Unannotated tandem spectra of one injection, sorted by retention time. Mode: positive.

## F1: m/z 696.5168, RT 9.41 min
| m/z | rel. int. |
|---|---|
| 115.109 | 13 |
| 117.086 | 12 |
| 173.152 | 22 |
| 175.133 | 13 |
| 231.193 | 17 |
| 686.525 | 14 |
| 693.532 | 78 |
| 694.034 | 100 |
| 694.533 | 48 |
| 696.510 | 41 |

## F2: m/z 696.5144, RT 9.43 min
| m/z | rel. int. |
|---|---|
| 115.112 | 12 |
| 117.090 | 9 |
| 173.153 | 8 |
| 685.016 | 9 |
| 685.514 | 10 |
| 686.021 | 8 |
| 693.532 | 67 |
| 694.034 | 100 |
| 694.534 | 50 |
| 696.508 | 78 |

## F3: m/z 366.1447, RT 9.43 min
| m/z | rel. int. |
|---|---|
| 114.132 | 11 |
| 150.026 | 10 |
| 163.002 | 10 |
| 184.892 | 12 |
| 202.007 | 11 |
| 227.198 | 12 |
| 243.100 | 10 |
| 268.298 | 11 |
| 337.262 | 11 |
| 366.142 | 100 |

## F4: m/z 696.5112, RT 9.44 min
| m/z | rel. int. |
|---|---|
| 115.113 | 5 |
| 117.092 | 6 |
| 173.155 | 10 |
| 231.198 | 5 |
| 685.020 | 8 |
| 685.522 | 11 |
| 693.532 | 98 |
| 694.034 | 100 |
| 694.535 | 48 |
| 696.512 | 72 |

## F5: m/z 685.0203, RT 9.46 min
| m/z | rel. int. |
|---|---|
| 173.154 | 31 |
| 233.176 | 20 |
| 243.169 | 15 |
| 270.216 | 18 |
| 307.735 | 15 |
| 385.804 | 23 |
| 681.575 | 19 |
| 682.557 | 19 |
| 683.505 | 26 |
| 685.017 | 100 |

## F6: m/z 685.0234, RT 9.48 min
| m/z | rel. int. |
|---|---|
| 115.113 | 28 |
| 117.093 | 18 |
| 173.154 | 36 |
| 231.196 | 19 |
| 289.238 | 16 |
| 327.763 | 13 |
| 356.785 | 14 |
| 385.803 | 15 |
| 683.500 | 13 |
| 685.018 | 100 |

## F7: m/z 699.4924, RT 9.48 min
| m/z | rel. int. |
|---|---|
| 115.112 | 5 |
| 117.092 | 3 |
| 173.153 | 7 |
| 231.196 | 4 |
| 688.009 | 3 |
| 696.010 | 69 |
| 696.511 | 100 |
| 697.013 | 67 |
| 697.514 | 17 |
| 699.487 | 36 |

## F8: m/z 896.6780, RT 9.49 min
| m/z | rel. int. |
|---|---|
| 117.092 | 61 |
| 173.155 | 30 |
| 231.197 | 38 |
| 233.175 | 34 |
| 261.705 | 27 |
| 284.305 | 24 |
| 795.712 | 26 |
| 891.455 | 30 |
| 894.725 | 41 |
| 896.674 | 100 |

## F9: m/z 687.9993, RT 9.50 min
| m/z | rel. int. |
|---|---|
| 115.113 | 30 |
| 117.091 | 30 |
| 173.154 | 78 |
| 231.197 | 41 |
| 269.721 | 36 |
| 289.238 | 30 |
| 685.015 | 100 |
| 685.517 | 91 |
| 686.023 | 40 |
| 688.000 | 61 |

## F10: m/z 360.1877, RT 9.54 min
| m/z | rel. int. |
|---|---|
| 105.033 | 15 |
| 106.036 | 4 |
| 107.968 | 16 |
| 158.964 | 9 |
| 163.076 | 100 |
| 164.079 | 5 |
| 221.194 | 6 |
| 225.875 | 5 |
| 343.674 | 6 |

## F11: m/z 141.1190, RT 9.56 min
| m/z | rel. int. |
|---|---|
| 98.072 | 31 |
| 112.087 | 100 |
| 113.089 | 36 |
| 126.969 | 17 |
| 139.120 | 17 |

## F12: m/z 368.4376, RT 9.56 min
| m/z | rel. int. |
|---|---|
| 176.984 | 27 |
| 241.270 | 27 |
| 253.866 | 28 |
| 268.266 | 23 |
| 365.137 | 19 |
| 366.138 | 100 |

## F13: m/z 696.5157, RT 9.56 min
| m/z | rel. int. |
|---|---|
| 115.112 | 32 |
| 117.092 | 22 |
| 173.155 | 100 |
| 214.155 | 35 |
| 231.196 | 38 |
| 243.177 | 27 |
| 269.721 | 29 |
| 693.530 | 29 |
| 694.032 | 26 |
| 696.511 | 52 |

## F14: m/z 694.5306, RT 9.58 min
| m/z | rel. int. |
|---|---|
| 115.112 | 17 |
| 117.092 | 18 |
| 173.154 | 29 |
| 231.194 | 16 |
| 233.174 | 17 |
| 298.737 | 9 |
| 685.016 | 23 |
| 685.521 | 30 |
| 686.028 | 13 |
| 694.534 | 100 |

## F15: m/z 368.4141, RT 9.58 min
| m/z | rel. int. |
|---|---|
| 181.118 | 23 |
| 195.135 | 18 |
| 325.152 | 18 |
| 366.138 | 100 |
| 366.285 | 19 |

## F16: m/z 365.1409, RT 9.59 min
| m/z | rel. int. |
|---|---|
| 123.941 | 47 |
| 132.980 | 38 |
| 141.114 | 33 |
| 181.070 | 35 |
| 184.889 | 36 |
| 203.062 | 40 |
| 214.958 | 36 |
| 243.100 | 100 |
| 278.040 | 35 |

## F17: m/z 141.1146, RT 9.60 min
| m/z | rel. int. |
|---|---|
| 112.090 | 29 |
| 115.966 | 8 |
| 116.974 | 5 |
| 121.043 | 8 |
| 141.115 | 100 |

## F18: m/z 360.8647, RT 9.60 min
| m/z | rel. int. |
|---|---|
| 105.034 | 34 |
| 106.038 | 5 |
| 107.965 | 6 |
| 163.077 | 100 |
| 164.079 | 9 |
| 192.944 | 17 |
| 226.953 | 9 |
| 344.162 | 12 |
| 347.318 | 6 |
| 359.272 | 6 |

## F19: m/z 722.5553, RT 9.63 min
| m/z | rel. int. |
|---|---|
| 115.112 | 8 |
| 173.156 | 20 |
| 231.195 | 8 |
| 283.267 | 18 |
| 705.494 | 8 |
| 714.037 | 10 |
| 719.886 | 8 |
| 720.580 | 9 |
| 720.634 | 17 |
| 722.552 | 100 |

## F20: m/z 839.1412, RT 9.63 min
| m/z | rel. int. |
|---|---|
| 115.111 | 12 |
| 117.091 | 19 |
| 118.095 | 8 |
| 173.153 | 16 |
| 174.160 | 7 |
| 227.200 | 8 |
| 231.194 | 12 |
| 835.617 | 10 |
| 836.552 | 10 |
| 839.138 | 100 |

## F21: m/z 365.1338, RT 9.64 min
| m/z | rel. int. |
|---|---|
| 243.094 | 4 |
| 261.107 | 2 |
| 365.135 | 100 |

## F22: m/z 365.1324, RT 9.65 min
| m/z | rel. int. |
|---|---|
| 107.967 | 2 |
| 135.114 | 2 |
| 139.923 | 2 |
| 152.108 | 2 |
| 153.120 | 2 |
| 158.961 | 2 |
| 213.172 | 2 |
| 243.101 | 3 |
| 319.290 | 2 |
| 365.136 | 100 |

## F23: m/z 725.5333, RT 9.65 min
| m/z | rel. int. |
|---|---|
| 115.114 | 9 |
| 117.092 | 10 |
| 173.154 | 8 |
| 231.197 | 10 |
| 233.173 | 8 |
| 714.537 | 6 |
| 722.555 | 100 |
| 723.055 | 96 |
| 723.551 | 39 |
| 725.534 | 59 |

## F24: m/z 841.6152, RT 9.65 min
| m/z | rel. int. |
|---|---|
| 115.111 | 9 |
| 117.091 | 12 |
| 173.152 | 38 |
| 233.177 | 12 |
| 298.736 | 7 |
| 838.082 | 8 |
| 838.636 | 66 |
| 839.136 | 100 |
| 839.638 | 42 |
| 841.617 | 62 |

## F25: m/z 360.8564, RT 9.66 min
| m/z | rel. int. |
|---|---|
| 105.033 | 29 |
| 106.036 | 12 |
| 107.967 | 11 |
| 163.077 | 100 |
| 164.077 | 11 |
| 192.944 | 12 |
| 193.940 | 6 |
| 343.164 | 5 |
| 344.155 | 15 |

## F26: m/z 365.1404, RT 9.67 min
| m/z | rel. int. |
|---|---|
| 107.973 | 3 |
| 123.943 | 3 |
| 165.077 | 2 |
| 204.086 | 2 |
| 346.126 | 2 |
| 365.136 | 100 |

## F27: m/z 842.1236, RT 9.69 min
| m/z | rel. int. |
|---|---|
| 117.088 | 9 |
| 173.155 | 18 |
| 227.200 | 10 |
| 838.500 | 9 |
| 838.576 | 10 |
| 838.637 | 70 |
| 839.139 | 100 |
| 839.640 | 49 |
| 840.139 | 30 |
| 842.113 | 39 |

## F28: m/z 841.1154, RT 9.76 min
| m/z | rel. int. |
|---|---|
| 115.112 | 15 |
| 117.091 | 29 |
| 173.153 | 27 |
| 231.196 | 23 |
| 289.242 | 9 |
| 838.559 | 10 |
| 838.635 | 99 |
| 838.957 | 12 |
| 839.140 | 100 |
| 841.115 | 50 |

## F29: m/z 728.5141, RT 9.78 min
| m/z | rel. int. |
|---|---|
| 115.112 | 3 |
| 173.153 | 6 |
| 231.198 | 3 |
| 289.240 | 3 |
| 725.030 | 60 |
| 725.225 | 3 |
| 725.532 | 100 |
| 726.032 | 38 |
| 726.538 | 25 |
| 728.511 | 22 |

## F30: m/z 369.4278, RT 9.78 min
| m/z | rel. int. |
|---|---|
| 165.939 | 10 |
| 243.219 | 8 |
| 284.811 | 17 |
| 324.324 | 11 |
| 352.319 | 11 |
| 367.131 | 34 |
| 369.427 | 100 |

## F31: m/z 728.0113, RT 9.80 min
| m/z | rel. int. |
|---|---|
| 115.113 | 3 |
| 173.154 | 8 |
| 214.156 | 4 |
| 716.523 | 4 |
| 717.523 | 4 |
| 724.051 | 7 |
| 725.030 | 94 |
| 725.533 | 100 |
| 726.033 | 47 |
| 728.008 | 49 |

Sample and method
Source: Homo sapiens
Instrument: maXis
Material: skin swab
Data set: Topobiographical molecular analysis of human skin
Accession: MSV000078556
